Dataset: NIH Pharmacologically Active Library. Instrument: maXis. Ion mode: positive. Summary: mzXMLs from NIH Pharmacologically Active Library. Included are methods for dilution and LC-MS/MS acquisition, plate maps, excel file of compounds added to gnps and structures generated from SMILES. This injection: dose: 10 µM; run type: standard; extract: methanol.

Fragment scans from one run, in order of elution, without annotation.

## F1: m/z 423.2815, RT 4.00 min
119.085	222
121.077	351
136.031	235
169.101	208
201.124	179
205.052	192
231.146	999
232.157	172
278.202	179
383.177	248

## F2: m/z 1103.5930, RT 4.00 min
383.182	999
384.187	340
385.184	71
401.193	314
402.194	98
403.197	46
578.300	45
740.873	51
744.373	38
749.354	42

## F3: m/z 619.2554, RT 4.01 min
157.855	218
163.111	206
192.950	166
197.077	206
256.115	170
259.056	999
260.064	309
273.093	174
419.185	178
434.203	206

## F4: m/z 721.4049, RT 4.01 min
137.098	64
161.098	60
163.112	217
223.146	59
299.165	71
343.189	126
361.200	999
362.203	245
363.207	69
507.711	64

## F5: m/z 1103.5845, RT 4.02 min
213.014	188
332.268	228
382.726	196
383.183	999
384.180	518
384.218	204
401.191	416
402.195	216
412.198	188
450.059	196

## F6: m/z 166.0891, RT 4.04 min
92.048	300
93.061	257
94.070	386
105.104	294
114.085	282
120.041	282
120.060	257
121.030	564
138.056	999
139.056	349

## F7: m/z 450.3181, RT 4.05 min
145.081	403
165.070	413
182.154	336
192.839	413
195.082	384
223.067	355
225.120	471
252.905	423
296.162	999
322.248	375

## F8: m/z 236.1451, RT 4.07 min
79.106	288
97.024	320
111.014	410
136.052	480
138.049	301
142.122	999
148.935	256
165.955	243
170.969	269
205.916	263

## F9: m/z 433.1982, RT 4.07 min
96.070	139
120.064	191
123.024	466
202.022	154
216.121	126
219.145	126
243.093	999
345.153	142
353.021	166
389.275	145

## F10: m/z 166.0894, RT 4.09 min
93.058	169
94.062	249
120.045	146
121.034	222
121.050	129
138.056	999
139.060	346

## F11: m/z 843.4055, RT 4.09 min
128.955	45
170.158	54
371.061	58
411.206	84
433.096	52
433.191	999
433.381	78
434.197	455
435.188	131
436.199	66

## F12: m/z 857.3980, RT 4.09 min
142.123	102
143.122	132
170.153	386
244.886	87
283.046	100
340.010	92
404.452	113
411.213	999
412.215	275
767.277	100

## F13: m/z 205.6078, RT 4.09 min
63.977	643
128.104	534
142.067	630
142.122	999
145.009	561
182.985	616
196.011	520
196.032	739
198.030	616
200.872	630

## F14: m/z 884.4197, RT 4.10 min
142.112	245
170.166	219
171.154	250
332.971	193
411.216	999
412.205	239
413.206	239
419.075	208
474.135	177
745.084	203

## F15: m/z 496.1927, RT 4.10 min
66.962	531
140.968	691
142.121	999
147.907	691
170.156	776
254.080	510
282.979	510
341.230	446
344.199	521
411.209	903

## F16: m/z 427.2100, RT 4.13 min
124.113	395
142.124	999
156.137	408
170.154	643
240.046	530
241.057	352
255.076	360
281.094	378
379.245	330
380.245	374

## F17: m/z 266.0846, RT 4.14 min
127.048	553
135.068	476
158.976	835
160.973	999
162.093	476
174.091	461
191.085	942
192.101	656
255.011	528
257.005	461

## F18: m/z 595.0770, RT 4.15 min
144.004	328
247.002	328
334.113	360
334.943	392
364.074	424
368.894	344
405.489	512
578.380	384
593.077	719
595.078	999

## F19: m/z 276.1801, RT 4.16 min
153.072	110
178.078	90
191.086	252
203.084	131
204.091	86
205.097	168
215.086	999
216.092	493
217.095	98
231.117	252

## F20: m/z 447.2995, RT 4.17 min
170.153	856
175.029	749
183.082	892
187.046	785
197.099	999
210.093	767
228.119	785
256.950	767
276.098	892
326.924	803

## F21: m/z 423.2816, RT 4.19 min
47.024	110
121.078	569
156.142	123
193.129	138
204.915	128
231.150	999
232.151	263
274.187	112
313.205	133
421.220	123

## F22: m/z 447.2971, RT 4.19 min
96.080	214
176.066	246
208.093	224
223.085	256
229.079	224
296.166	347
303.185	235
348.801	267
387.910	235
447.296	999

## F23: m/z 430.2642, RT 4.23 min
121.063	999
139.007	475
141.067	307
142.117	485
149.088	435
155.118	366
156.114	326
190.964	554
303.146	277
344.273	356

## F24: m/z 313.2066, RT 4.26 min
108.884	251
121.077	999
133.101	215
143.082	225
154.012	230
175.090	220
179.001	220
259.929	220
260.061	205
313.205	282

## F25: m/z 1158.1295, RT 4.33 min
129.002	129
133.839	103
237.110	999
238.048	119
238.118	142
245.066	114
255.116	103
318.859	134
576.620	145
943.986	219

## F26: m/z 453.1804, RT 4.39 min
102.940	108
131.057	154
147.095	110
159.094	999
160.097	152
174.115	102
200.083	114
202.134	509
203.137	242
266.101	134

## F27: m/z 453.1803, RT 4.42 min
159.092	999
160.102	227
202.101	227
202.131	811
266.099	360
286.061	212
331.213	204
353.122	212
355.303	204
450.245	259

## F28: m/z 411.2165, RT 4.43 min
123.119	273
142.126	999
160.103	280
178.031	306
224.183	280
264.098	273
282.993	286
285.183	346
313.868	306
314.175	326

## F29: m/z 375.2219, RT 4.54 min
58.905	803
123.076	515
145.103	566
157.102	515
164.114	515
202.104	999
244.133	515
296.187	515
299.171	566
331.182	793

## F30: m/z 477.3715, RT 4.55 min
109.989	215
139.876	200
177.959	149
250.133	168
250.178	999
251.186	200
263.047	200
325.159	161
359.441	200
362.853	219
